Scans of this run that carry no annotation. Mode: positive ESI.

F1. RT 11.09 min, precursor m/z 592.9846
268.9989,11 270.0077,3 287.9631,6 295.9878,3 296.9945,18 297.9989,3 301.9792,3 302.9874,95 303.9904,13 304.9837,13 313.9984,7 315.0054,100 316.0080,15 317.0021,8

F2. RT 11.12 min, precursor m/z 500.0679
199.0247,32 227.0200,24 245.9848,12 261.0075,100 372.9887,15 388.0128,62 405.9693,38 438.9472,29 453.9714,60 454.9763,17

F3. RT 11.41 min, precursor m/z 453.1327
164.1061,13 193.1336,94 194.1374,11 199.0245,26 211.9957,10 213.0030,5 227.0194,21 245.9831,10 261.0071,100 262.0101,9 263.0039,8

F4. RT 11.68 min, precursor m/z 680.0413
199.0247,16 227.0189,16 245.9839,5 261.0071,100 262.0101,11 263.0036,9 420.0422,5

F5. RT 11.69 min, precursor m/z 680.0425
199.0246,11 211.9950,3 227.0194,16 245.9840,4 261.0073,100 262.0096,12 263.0036,8

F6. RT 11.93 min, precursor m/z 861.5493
390.2316,19 450.2531,100 451.2561,24 452.2572,3 861.5486,44

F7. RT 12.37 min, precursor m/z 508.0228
199.0244,32 211.9958,16 227.0201,22 245.9830,11 261.0067,100 262.0103,12 263.0028,10

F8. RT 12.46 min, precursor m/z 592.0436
199.0241,23 200.0264,3 211.9956,9 213.0024,4 214.0114,3 227.0192,22 228.0216,3 245.9836,8 261.0067,100 262.0094,13 263.0046,9 332.0447,4

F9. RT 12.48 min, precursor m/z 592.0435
199.0242,25 211.9960,8 213.0023,4 214.0108,3 227.0192,22 228.0226,2 245.9836,8 261.0069,100 262.0096,12 263.0033,9 332.0446,4

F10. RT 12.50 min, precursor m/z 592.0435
199.0242,27 200.0268,3 211.9959,11 213.0020,3 214.0104,3 227.0191,26 228.0228,2 229.0144,2 245.9833,9 261.0067,100 262.0094,11 263.0031,9 332.0429,4

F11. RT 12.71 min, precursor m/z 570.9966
224.9899,5 240.0148,100 241.0175,11 242.0104,6 254.0301,20 261.0093,6 282.0256,10 328.9653,5 343.9887,6 498.9414,5 528.9867,30 529.9895,6 530.9870,6 570.9975,24

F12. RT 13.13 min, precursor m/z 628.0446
199.0248,28 211.9959,10 213.0026,6 227.0188,29 230.9969,59 231.9993,7 245.9833,8 258.9925,8 261.0070,100 262.0108,13 263.0036,10 321.0480,10 368.0433,52 369.0465,8

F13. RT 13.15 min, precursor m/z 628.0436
199.0244,35 211.9966,12 227.0194,34 230.9967,69 231.9994,8 232.9923,7 245.9841,12 258.9915,9 261.0074,100 262.0100,11 263.0025,9 321.0493,12 368.0442,45 369.0471,8

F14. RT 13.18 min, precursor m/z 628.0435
199.0248,39 211.9960,12 227.0196,35 230.9964,68 231.9993,7 232.9928,6 245.9835,11 258.9912,10 261.0070,100 262.0099,12 263.0024,9 321.0485,11 368.0438,44 369.0467,7

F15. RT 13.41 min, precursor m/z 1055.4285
282.9886,4 390.0261,8 425.2151,6 427.3019,3 650.0250,3 1055.4290,100

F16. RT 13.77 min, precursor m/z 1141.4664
155.0697,3 1141.4672,100

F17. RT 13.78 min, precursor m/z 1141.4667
155.0715,2 1141.4648,100

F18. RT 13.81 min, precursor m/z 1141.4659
155.0705,3 1141.4647,100

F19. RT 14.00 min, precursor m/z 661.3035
455.1361,22 456.1368,6 605.2391,14 661.3011,100

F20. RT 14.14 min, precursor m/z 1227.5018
155.0691,3 1227.5004,100

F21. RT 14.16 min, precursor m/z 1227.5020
155.0704,3 1227.5017,100

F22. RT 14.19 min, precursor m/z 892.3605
69.0331,5 155.0699,14 889.3527,8 889.8737,17 890.3833,20 892.3610,100

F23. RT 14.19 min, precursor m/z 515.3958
85.1014,5 112.0282,29 131.0021,11 197.0803,5 223.0487,20 231.1425,36 295.1937,14 313.2064,15 331.2154,7 350.2568,100 350.7580,35 351.2614,9 387.2418,14 515.3944,39

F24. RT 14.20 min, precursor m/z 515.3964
95.0858,6 112.0280,33 131.0021,13 223.0496,25 231.1429,38 240.1478,5 295.1951,17 313.2050,11 331.2163,9 350.2572,100 350.7593,43 351.2613,10 387.2425,18 515.3944,34

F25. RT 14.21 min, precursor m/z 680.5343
231.1430,12 350.2577,63 350.7599,28 351.2613,8 353.2662,100 354.2692,15 387.2436,2 515.3956,32 515.8969,20 516.3989,8

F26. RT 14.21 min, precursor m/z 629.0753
199.0236,27 211.9968,8 227.0197,21 245.9841,9 261.0069,100 262.0097,16 263.0023,13 334.0798,18 336.0963,5 535.0870,6 629.0735,38

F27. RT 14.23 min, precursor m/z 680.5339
231.1427,12 350.2577,70 350.7596,29 351.2606,7 353.2661,100 354.2696,16 387.2415,3 515.3954,31 515.8973,21 516.3983,8

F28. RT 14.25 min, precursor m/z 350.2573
81.0705,6 95.0848,6 112.0276,17 131.0012,35 149.0120,8 223.0491,8 231.1430,15 239.2356,11 295.1942,24 313.2046,15 313.2729,17 314.2752,7 331.2154,12 350.2563,100

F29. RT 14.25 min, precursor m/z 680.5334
231.1422,14 350.2572,70 350.7590,29 351.2599,8 353.2654,100 354.2689,15 387.2403,3 515.3939,32 515.8965,21 516.3967,8

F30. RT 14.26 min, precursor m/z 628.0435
199.0239,21 211.9954,8 213.0023,3 227.0193,22 245.9827,7 261.0066,100 262.0090,11 263.0033,8

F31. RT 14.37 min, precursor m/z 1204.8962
602.9501,100 603.9539,25 604.9468,29 605.9509,6

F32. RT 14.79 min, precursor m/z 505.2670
197.1284,19 211.1440,45 212.1474,6 217.1941,6 237.2212,6 255.2320,20 273.2578,100 274.2609,24 277.2134,19 278.2182,5 313.2735,10 354.3373,14 356.3152,6 376.3180,14

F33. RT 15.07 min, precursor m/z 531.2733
119.0853,100 120.0885,11 133.0646,10 531.2712,5

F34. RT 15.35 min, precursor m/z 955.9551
525.1819,3 581.2432,31 582.2468,10 583.2493,2 637.3051,100 638.3091,33 639.3116,7

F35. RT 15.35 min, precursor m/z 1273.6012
581.2437,15 582.2472,4 637.3061,100 638.3092,33 639.3127,6 1273.6036,39

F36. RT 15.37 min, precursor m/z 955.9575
525.1815,4 581.2439,38 582.2473,12 583.2503,2 637.3062,100 638.3094,36 639.3129,7

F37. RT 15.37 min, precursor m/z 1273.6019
581.2433,14 582.2475,4 637.3065,100 638.3096,34 639.3127,7 1273.6045,35

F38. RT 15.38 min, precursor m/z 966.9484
581.2444,34 582.2474,12 637.3054,100 638.3088,38 639.3110,9 654.3333,10 655.3367,5 659.2873,69 660.2910,23 661.2936,6 966.9470,57

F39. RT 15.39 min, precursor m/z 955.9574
525.1814,4 581.2435,38 582.2470,12 583.2474,2 637.3058,100 638.3091,37 639.3126,8

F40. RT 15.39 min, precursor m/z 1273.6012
581.2430,15 582.2469,4 637.3057,100 638.3088,34 639.3126,7 1273.6025,38

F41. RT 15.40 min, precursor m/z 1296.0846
637.3064,19 638.3095,7 659.2875,100 660.2908,36 661.2935,7 974.9567,5 975.4584,7 977.4345,18 977.9362,19 978.4372,11 1293.0928,7 1293.5974,12 1294.1008,8 1296.0856,31

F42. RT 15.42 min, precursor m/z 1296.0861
637.3055,19 638.3092,8 659.2868,100 660.2905,35 661.2941,7 974.9528,6 975.4562,7 977.4341,19 977.9370,19 978.4370,12 1293.0906,8 1293.5978,12 1294.1035,10 1296.0852,31

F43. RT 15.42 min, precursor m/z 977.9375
581.2433,3 637.3065,17 638.3082,7 654.3302,5 655.3321,2 659.2869,100 660.2903,36 661.2937,8 974.9479,7 975.4537,9 975.9551,6 977.9361,62

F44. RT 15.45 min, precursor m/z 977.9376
581.2423,4 637.3054,17 638.3066,6 654.3303,4 659.2858,100 660.2899,36 661.2915,8 974.9518,7 975.4514,8 975.9576,6 977.9352,71

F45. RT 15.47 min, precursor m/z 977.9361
637.3018,11 654.3315,5 659.2866,100 660.2906,36 661.2905,7 977.9346,78

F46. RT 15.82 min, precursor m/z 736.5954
245.1590,4 378.2894,34 378.7911,17 379.2912,4 381.2973,100 382.3008,19 557.4414,19 557.9434,15 558.4454,6

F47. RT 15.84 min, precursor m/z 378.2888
85.1005,10 95.0855,11 109.1010,8 112.0281,22 131.0018,29 223.0502,11 267.2681,22 323.2250,22 341.2377,15 341.3055,28 342.3069,10 359.2480,9 359.3149,11 378.2878,100

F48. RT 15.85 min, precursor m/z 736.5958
245.1585,2 378.2891,29 378.7906,15 379.2932,4 381.2971,100 382.3006,17 557.4409,17 557.9426,15 558.4433,5

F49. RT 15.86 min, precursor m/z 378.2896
85.1020,10 95.0854,15 112.0279,16 131.0020,31 267.2673,16 323.2257,24 341.2368,16 341.3062,24 342.3096,13 359.2455,11 378.2885,100

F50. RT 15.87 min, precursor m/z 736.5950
245.1578,3 378.2893,29 378.7907,15 379.2920,4 381.2972,100 382.3008,18 557.4415,18 557.9430,14 558.4443,5

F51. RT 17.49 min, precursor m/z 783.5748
301.1409,6 393.2970,100 394.3005,24 395.3016,2 413.2654,52 414.2687,12

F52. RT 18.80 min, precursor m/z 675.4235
533.4545,5 675.4218,100

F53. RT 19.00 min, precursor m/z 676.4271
675.4203,100 676.4243,43

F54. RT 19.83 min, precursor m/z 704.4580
81.0697,7 561.4871,21 562.4909,13 704.4570,100

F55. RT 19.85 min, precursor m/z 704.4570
95.0858,5 561.4858,15 562.4926,9 702.5060,5 704.4578,100

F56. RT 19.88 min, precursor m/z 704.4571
95.0856,6 561.4847,21 562.4897,10 702.5037,8 704.4565,100

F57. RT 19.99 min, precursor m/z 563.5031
71.0849,6 81.0692,8 85.1008,5 93.0695,6 95.0851,15 109.1007,9 282.2795,8 310.3102,11 563.5026,100

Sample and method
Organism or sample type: Burkholderia
Mass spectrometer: impact
Sample: strain: Burkholderia cenocepacia J2315; medium: LB; extract: ethyl acetate; time: 24 h
Title: Burkholderia trimethoprim LB
Tags: Burkholderia, Trimethoprim
